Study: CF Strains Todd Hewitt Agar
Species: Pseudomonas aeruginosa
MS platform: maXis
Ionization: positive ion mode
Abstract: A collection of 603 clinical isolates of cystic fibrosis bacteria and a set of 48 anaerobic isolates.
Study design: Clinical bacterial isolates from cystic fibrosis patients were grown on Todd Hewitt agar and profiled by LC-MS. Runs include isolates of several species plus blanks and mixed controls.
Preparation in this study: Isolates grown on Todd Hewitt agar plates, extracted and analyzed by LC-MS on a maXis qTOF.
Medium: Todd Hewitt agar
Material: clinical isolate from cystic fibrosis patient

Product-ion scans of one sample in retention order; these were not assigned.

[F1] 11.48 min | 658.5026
strong (>30%): 658.502
medium (5-30%): 158.965 173.112 175.035 175.137 176.070 185.900 216.916 218.930 239.089 295.962 297.705 434.250 435.251 451.067 544.361 546.373 547.380 621.396 638.113 655.351 655.972 656.486
weak (<5%): 116.083 487.426 505.439 512.156 530.131

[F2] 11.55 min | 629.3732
strong (>30%): 629.375
medium (5-30%): 117.094 133.085 158.964 161.014 164.000 176.070 187.998 191.032 203.121 211.065 226.948 230.089 242.848 260.124 287.096 288.000 300.997 314.150 335.100 382.851 422.961 429.001 437.167 494.165 563.420 582.375 627.568

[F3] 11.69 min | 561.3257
strong (>30%): 559.513 561.321
medium (5-30%): 135.000 140.045 158.961 168.896 190.926 191.025 310.314 327.336 335.308 343.154 354.942 361.194 375.204 429.117 457.276 460.288 462.795 463.240 473.263 497.826 514.778 515.320 516.329 544.286 559.185 559.374

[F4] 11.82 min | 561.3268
strong (>30%): 559.380 559.508 561.322
medium (5-30%): 97.099 104.999 118.973 134.087 175.028 184.898 210.053 217.194 226.950 228.196 233.078 269.000 277.974 288.935 297.006 325.896 336.798 448.684 469.318 499.401 510.601 521.638 522.601 558.424 559.100

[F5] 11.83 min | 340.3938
strong (>30%): 135.000 340.392
medium (5-30%): 88.077 119.999 134.018 147.008 151.039 178.131 188.069 199.126 217.904 240.234 253.159 297.156 338.344 338.884

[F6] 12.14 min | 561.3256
strong (>30%): 559.380 559.518 561.327
medium (5-30%): 90.978 120.985 135.006 140.973 153.145 158.962 162.048 172.121 176.066 184.974 186.893 218.916 235.089 243.949 259.019 302.011 321.899 350.946 427.215 458.281 473.263 479.219 507.282 515.324 559.300

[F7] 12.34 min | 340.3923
strong (>30%): 340.391
medium (5-30%): 96.089 112.956 134.016 134.999 184.888 189.777 198.045 206.087 213.144 214.129 237.144 240.234 271.182 295.944 296.297

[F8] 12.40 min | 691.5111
strong (>30%): 135.001 689.494 691.511
medium (5-30%): 137.134 162.043 176.065 216.921 226.950 233.178 242.925 284.953 289.205 290.132 358.765 386.192 391.209 420.911 440.933 467.256 522.997 559.421 577.363 579.385 580.477 603.094 608.937 611.397 644.454

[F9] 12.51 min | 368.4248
strong (>30%): 368.425
medium (5-30%): 107.982 184.892 324.326
weak (<5%): 80.946 92.932 145.115 153.857 158.968 162.056 175.035 176.064 183.188 200.811 226.249 244.011 255.131 303.025 325.331 325.372 349.317 362.169 364.697 365.761

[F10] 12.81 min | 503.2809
strong (>30%): 503.283
medium (5-30%): 80.946 106.077 134.023 162.051 176.088 182.887 184.888 189.055 200.062 226.952 275.194 325.142 353.225 367.237 377.074 399.231 399.768 402.232 411.282 412.265 448.003 457.278 458.276 463.004 501.336 501.380 501.777

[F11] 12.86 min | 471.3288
strong (>30%): 471.327
medium (5-30%): 135.003 159.086 184.888 200.954 202.106 213.237 227.221 252.060 266.210 287.022 310.346 331.402 369.225 385.474 394.013 395.222 425.713 426.324 427.267 428.309 429.272 431.177 449.026 469.378

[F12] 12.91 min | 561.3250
strong (>30%): 559.378 559.518 561.322
medium (5-30%): 105.001 158.966 162.046 174.956 176.073 192.087 196.995 252.872 282.280 300.693 327.330 345.238 386.130 399.283 429.166 457.271 457.818 459.355 469.319 497.259 500.398 505.208 515.370 517.244 522.988

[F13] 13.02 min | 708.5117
strong (>30%): 495.264 551.328 607.390 608.394 663.454 664.458
medium (5-30%): 439.206 496.271 497.271 552.331 553.329 609.394 665.456 705.533
weak (<5%): 234.900 246.112 277.736 383.152 430.278 458.354 464.721 506.079 552.455 588.445 602.411 608.484 608.706 610.410

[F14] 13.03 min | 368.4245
strong (>30%): 368.426
medium (5-30%): 184.890 187.996 324.327
weak (<5%): 129.109 135.005 163.113 173.005 183.183 194.908 206.067 226.031 234.023 238.119 303.738 310.195 325.324 325.358 343.795 349.328 350.674 356.186 363.900

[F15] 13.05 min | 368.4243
strong (>30%): 368.424
medium (5-30%): 324.326
weak (<5%): 83.085 95.889 148.809 162.993 165.079 173.021 183.180 184.888 235.165 240.240 241.873 272.749 300.686 325.327 326.316 353.389 366.403 366.731

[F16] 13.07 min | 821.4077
strong (>30%): 685.434 686.435
medium (5-30%): 157.119 157.148 157.173 158.098 158.189 163.102 226.946 249.124 286.046 329.029 429.371 430.929 431.276 508.945 538.379 551.334 619.519 652.433 682.943 684.212 685.156 687.095 687.438 688.858 689.954 785.515

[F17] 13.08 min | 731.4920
strong (>30%): 686.439 687.441
medium (5-30%): 685.440 688.445
weak (<5%): 226.944 607.385 687.552 704.444

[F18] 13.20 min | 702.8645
strong (>30%): 226.951
medium (5-30%): 90.976 158.963 227.951 294.934 301.207 336.200 362.848 362.926 364.945 430.916 634.887
weak (<5%): 149.129 199.966 228.954 243.936 298.015 331.163 350.975 358.964 378.897 409.259 431.912 465.767 551.320 686.694 699.963 701.278

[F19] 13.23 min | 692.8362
strong (>30%): 216.920 226.951
medium (5-30%): 114.893 140.954 158.960 217.924 218.918 264.923 278.090 312.264 338.310 350.863 352.952 362.922 366.898 369.026 371.167 396.887 420.872 422.880 430.923 488.880 525.468 549.485 578.514 607.391 607.465 668.125

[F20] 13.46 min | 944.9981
strong (>30%): 386.981 734.550 751.325 763.685 944.991
medium (5-30%): 174.900 188.918 230.886 249.971 294.909 400.968 469.059 500.735 622.312 644.894 682.148 686.668 705.617 754.615 803.689 841.504 842.508 860.595 861.739 870.637 901.985 902.576 918.050

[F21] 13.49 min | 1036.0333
strong (>30%): 943.990 944.988
medium (5-30%): 115.037 238.917 258.130 291.777 292.970 317.283 354.855 510.857 518.854 526.509 527.005 574.986 744.264 782.494 805.104 826.721 849.806 862.422 872.040 893.088 898.794 900.845 922.005 946.007 961.992 1002.039

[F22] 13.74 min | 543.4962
strong (>30%): 395.481 404.485 451.491 480.475 498.491 507.496 526.497
medium (5-30%): 131.000 359.393 364.913 378.897 386.985 396.489 414.977 417.674 424.466 426.418 432.871 432.998 442.488 451.989 460.491 463.004 479.954 480.985 498.993 507.980 515.549

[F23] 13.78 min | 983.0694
strong (>30%): 704.435 922.023 944.000
medium (5-30%): 195.052 234.153 243.139 293.971 378.120 425.971 431.379 477.514 526.502 551.884 554.222 557.545 581.851 710.208 741.035 750.372 788.935 832.343 844.817 866.794 907.947 923.028 923.128 944.093 944.984

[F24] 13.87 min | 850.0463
strong (>30%): 807.999
medium (5-30%): 222.076 225.833 241.002 267.102 285.955 290.969 293.984 302.906 304.948 322.952 425.917 519.859 528.786 560.393 566.135 581.962 586.849 613.378 617.882 626.266 649.207 667.806 691.139 704.730 809.003 809.108 850.034

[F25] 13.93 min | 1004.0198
strong (>30%): 943.993
medium (5-30%): 394.170 415.508 431.932 443.892 456.028 462.311 480.952 616.933 617.392 660.010 698.254 727.696 742.469 762.866 767.645 771.665 795.408 828.001 895.084 922.004 941.221 944.115 944.352 946.987 949.240 960.931 996.578

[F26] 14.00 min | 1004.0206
strong (>30%): 943.990
medium (5-30%): 84.081 211.149 369.392 372.965 410.027 413.257 420.898 449.863 461.815 476.988 480.411 480.851 503.037 628.691 632.015 661.180 731.863 734.188 762.224 785.521 813.473 830.989 843.644 922.989 943.155 944.097 944.991
